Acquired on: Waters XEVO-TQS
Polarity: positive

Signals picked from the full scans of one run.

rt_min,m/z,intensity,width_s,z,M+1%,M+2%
9.38,288.547,3.4e6,332,-,-,-
9.38,345.704,3.0e6,120,-,-,-
9.38,386.987,2.7e6,25,-,-,-
9.38,571.898,2.5e6,35,-,-,-
9.38,280.930,2.5e6,63,-,-,-
9.38,288.163,2.3e6,25,-,-,-
9.38,500.596,2.3e6,47,-,-,-
9.38,571.770,1.9e6,44,-,-,-
9.38,465.969,1.7e6,32,-,-,-
9.43,302.948,2.7e6,54,-,-,-
9.43,445.808,2.7e6,38,-,-,-
9.43,407.597,2.6e6,41,-,-,-
9.43,304.868,2.5e6,54,-,-,-
9.43,528.182,2.4e6,44,-,-,-
9.43,445.936,2.4e6,117,-,-,-
9.43,350.888,2.4e6,38,-,-,-
9.43,304.996,2.4e6,16,-,-,-
9.43,264.737,2.3e6,16,-,-,-
9.43,430.894,2.3e6,32,-,-,-
9.43,432.111,2.1e6,22,-,-,-
9.43,291.107,2.0e6,25,-,-,-
9.43,120.214,1.9e6,25,-,-,-
9.48,263.201,3.3e6,266,-,-,-
9.48,288.611,2.8e6,19,-,-,-
9.48,238.687,2.6e6,85,-,-,-
9.48,456.497,2.4e6,16,-,-,-
9.48,238.879,2.4e6,66,-,-,-
9.48,280.802,2.3e6,44,-,-,-
9.48,303.012,2.3e6,28,-,-,-
9.48,302.820,2.2e6,47,-,-,-
9.48,303.140,2.0e6,28,-,-,-
9.48,314.789,1.9e6,47,-,-,-
9.53,311.653,2.8e6,85,-,-,-
9.53,119.702,2.7e6,19,-,-,-
9.53,246.880,2.7e6,32,-,-,-
9.53,290.915,2.5e6,35,-,-,-
9.53,287.779,2.4e6,98,-,-,-
9.53,287.203,2.4e6,47,-,-,-
9.53,331.815,2.3e6,51,-,-,-
9.53,360.681,2.3e6,51,-,-,-
9.53,599.100,2.3e6,19,-,-,-
9.53,345.512,2.2e6,79,-,-,-
9.53,528.310,2.1e6,16,-,-,-
9.53,343.976,1.7e6,38,-,-,-
9.59,501.044,3.7e6,263,-,-,-
9.59,361.001,3.0e6,35,-,-,-
9.59,344.104,2.7e6,19,-,-,-
9.59,238.815,2.6e6,60,-,-,-
9.59,431.855,2.4e6,44,-,-,-
9.59,289.187,2.4e6,82,-,-,-
9.59,465.905,2.2e6,41,-,-,-
9.59,290.723,2.2e6,25,-,-,-
9.59,350.952,2.1e6,28,-,-,-
9.59,492.979,2.1e6,41,-,-,-
9.64,119.830,3.9e6,28,-,-,-
9.64,232.031,3.7e6,180,-,-,-
9.64,239.007,2.3e6,57,-,-,-
9.64,336.551,2.1e6,35,-,-,-
9.64,264.673,2.1e6,35,-,-,-
9.64,290.979,2.0e6,51,-,-,-
9.64,246.624,1.8e6,28,-,-,-
9.64,344.808,1.7e6,35,-,-,-
9.69,260.641,3.0e6,357,-,-,-
9.69,238.751,2.8e6,22,-,-,-
9.69,407.533,2.5e6,28,-,-,-
9.69,246.944,2.3e6,41,-,-,-
9.69,276.770,2.2e6,57,-,-,-
9.69,571.834,2.1e6,19,-,-,-
9.69,264.801,2.0e6,28,-,-,-
9.74,350.120,2.3e6,19,-,-,-
9.74,231.519,2.3e6,63,-,-,-
9.74,337.255,2.2e6,66,-,-,-
9.74,263.265,2.1e6,28,-,-,-
9.74,527.734,2.1e6,57,-,-,-
9.80,262.561,3.7e6,386,-,-,-
9.80,232.159,3.6e6,38,-,-,-
9.80,288.099,3.0e6,193,-,-,-
9.80,261.153,2.7e6,152,-,-,-
9.80,430.382,2.2e6,70,-,-,-
9.80,359.401,2.1e6,54,-,-,-
9.80,228.702,2.1e6,19,-,-,-
9.80,359.465,2.0e6,22,-,-,-
9.80,301.796,2.0e6,22,-,-,-
9.80,276.962,2.0e6,28,-,-,-
9.80,228.958,1.8e6,19,-,-,-
9.80,493.043,1.6e6,28,-,-,-
9.85,349.800,3.1e6,32,-,-,-
9.85,166.553,3.0e6,76,-,-,-
9.85,120.022,2.9e6,57,-,-,-
9.85,528.118,2.6e6,142,-,-,-
9.85,431.791,2.3e6,73,-,-,-
9.85,228.766,2.0e6,16,-,-,-
9.85,527.670,2.0e6,28,-,-,-
9.90,225.822,3.1e6,25,-,-,-
9.90,385.451,2.9e6,19,-,-,-
9.90,407.661,2.4e6,51,-,-,-
9.90,528.182,2.4e6,47,-,-,-
9.90,277.154,2.4e6,32,-,-,-
9.90,431.983,2.4e6,70,-,-,-
9.90,407.597,2.2e6,22,-,-,-
